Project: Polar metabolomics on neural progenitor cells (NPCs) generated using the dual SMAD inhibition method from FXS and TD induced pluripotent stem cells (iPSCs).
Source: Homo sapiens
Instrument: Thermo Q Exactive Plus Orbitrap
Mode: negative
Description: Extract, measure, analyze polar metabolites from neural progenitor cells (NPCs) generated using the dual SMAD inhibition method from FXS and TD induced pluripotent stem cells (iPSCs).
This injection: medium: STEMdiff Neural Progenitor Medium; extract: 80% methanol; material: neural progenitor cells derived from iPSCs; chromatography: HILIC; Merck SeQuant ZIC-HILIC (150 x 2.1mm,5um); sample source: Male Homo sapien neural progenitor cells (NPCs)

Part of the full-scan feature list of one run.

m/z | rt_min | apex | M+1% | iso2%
186.066 | 13.02 | 1.4e5 | - | -
160.070 | 13.02 | 1.4e5 | - | -
248.079 | 13.02 | 1.3e5 | - | -
245.079 | 13.02 | 1.3e5 | - | -
187.081 | 13.02 | 1.3e5 | - | -
119.043 | 13.02 | 1.3e5 | - | -
192.088 | 13.02 | 1.3e5 | - | -
222.078 | 13.02 | 1.3e5 | - | -
220.083 | 13.04 | 2.0e5 | - | -
117.019 | 13.07 | 3.8e5 | - | -
253.077 | 13.07 | 1.7e5 | - | -
207.052 | 13.09 | 1.4e5 | - | -
306.077 | 13.10 | 7.8e5 | - | -
293.063 | 13.12 | 5.4e5 | - | -
232.924 | 13.12 | 5.2e5 | - | -
271.082 | 13.12 | 3.5e5 | - | -
213.084 | 13.12 | 2.4e5 | - | -
347.216 | 13.12 | 2.2e5 | 10 | -
220.101 | 13.12 | 1.4e5 | - | -
154.946 | 13.14 | 9.1e5 | - | -
369.198 | 13.14 | 7.7e5 | 11 | -
235.079 | 13.14 | 3.6e5 | - | -
156.077 | 13.14 | 2.5e5 | - | -
391.180 | 13.14 | 1.4e5 | - | -
76.969 | 13.16 | 1.0e6 | - | -
173.956 | 13.16 | 3.7e5 | - | -
174.954 | 13.16 | 2.5e5 | - | -
315.045 | 13.16 | 2.0e5 | - | -
176.065 | 13.16 | 1.3e5 | - | -
197.057 | 13.16 | 1.2e5 | - | -
178.059 | 13.19 | 2.8e5 | - | -
174.101 | 13.19 | 1.8e5 | - | -
192.066 | 13.21 | 1.3e5 | - | -
117.020 | 13.24 | 4.3e5 | - | -
220.083 | 13.24 | 2.1e5 | - | -
76.987 | 13.26 | 3.5e5 | - | -
104.024 | 13.26 | 3.4e5 | - | -
176.057 | 13.26 | 3.2e5 | - | -
76.003 | 13.26 | 3.1e5 | - | -
79.029 | 13.26 | 2.0e5 | - | -
194.056 | 13.26 | 1.9e5 | - | -
109.003 | 13.26 | 1.9e5 | - | -
218.104 | 13.26 | 1.8e5 | - | -
85.003 | 13.26 | 1.6e5 | - | -
186.041 | 13.26 | 1.5e5 | - | -
143.045 | 13.26 | 1.4e5 | - | -
151.070 | 13.26 | 1.3e5 | - | -
181.072 | 13.26 | 1.3e5 | - | -
121.003 | 13.26 | 1.3e5 | - | -
72.992 | 13.28 | 1.5e5 | - | -
194.905 | 13.40 | 1.0e6 | - | -
116.927 | 13.40 | 8.8e5 | - | -
272.884 | 13.40 | 2.1e5 | - | -
195.905 | 13.40 | 1.9e5 | - | -
220.083 | 13.43 | 1.6e5 | - | -
188.082 | 13.43 | 1.3e5 | - | -
76.987 | 13.50 | 1.3e5 | - | -
208.934 | 13.52 | 2.8e5 | - | -
210.931 | 13.52 | 1.5e5 | - | -
112.936 | 13.62 | 7.1e5 | - | -
154.086 | 13.71 | 1.2e5 | - | -
182.963 | 13.79 | 1.2e5 | - | -
175.024 | 13.86 | 3.4e5 | - | -
170.996 | 13.86 | 2.2e5 | - | -
103.039 | 13.86 | 1.6e5 | - | -
117.019 | 13.88 | 4.4e5 | - | -
213.089 | 13.88 | 3.6e5 | - | -
220.083 | 13.88 | 2.4e5 | - | -
115.029 | 13.88 | 2.3e5 | - | -
182.046 | 13.88 | 2.1e5 | - | -
217.084 | 13.88 | 1.9e5 | - | -
108.032 | 13.88 | 1.6e5 | - | -
176.065 | 13.88 | 1.6e5 | - | -
174.030 | 13.88 | 1.4e5 | - | -
163.050 | 13.88 | 1.3e5 | - | -
92.013 | 13.88 | 1.3e5 | - | -
194.939 | 13.88 | 1.2e5 | - | -
183.067 | 13.91 | 3.8e5 | - | -
158.054 | 13.91 | 1.5e5 | - | -
106.036 | 13.91 | 1.4e5 | - | -
252.100 | 13.91 | 1.4e5 | - | -
197.057 | 13.91 | 1.3e5 | - | -
181.072 | 13.91 | 1.3e5 | - | -
121.059 | 13.91 | 1.3e5 | - | -
117.019 | 14.03 | 4.5e5 | - | -
122.032 | 14.03 | 1.4e5 | - | -
76.987 | 14.05 | 1.9e5 | - | -
87.019 | 14.05 | 1.3e5 | - | -
121.003 | 14.05 | 1.3e5 | - | -
136.961 | 14.10 | 1.7e5 | - | -
213.185 | 14.12 | 1.2e5 | - | -
174.954 | 14.15 | 1.3e5 | - | -
190.061 | 14.17 | 3.2e5 | - | -
174.030 | 14.17 | 1.4e5 | - | -
186.041 | 14.17 | 1.4e5 | - | -
131.043 | 14.17 | 1.3e5 | - | -
117.020 | 14.20 | 4.2e5 | - | -
109.003 | 14.20 | 2.6e5 | - | -
72.992 | 14.20 | 2.3e5 | - | -
84.027 | 14.20 | 2.2e5 | - | -
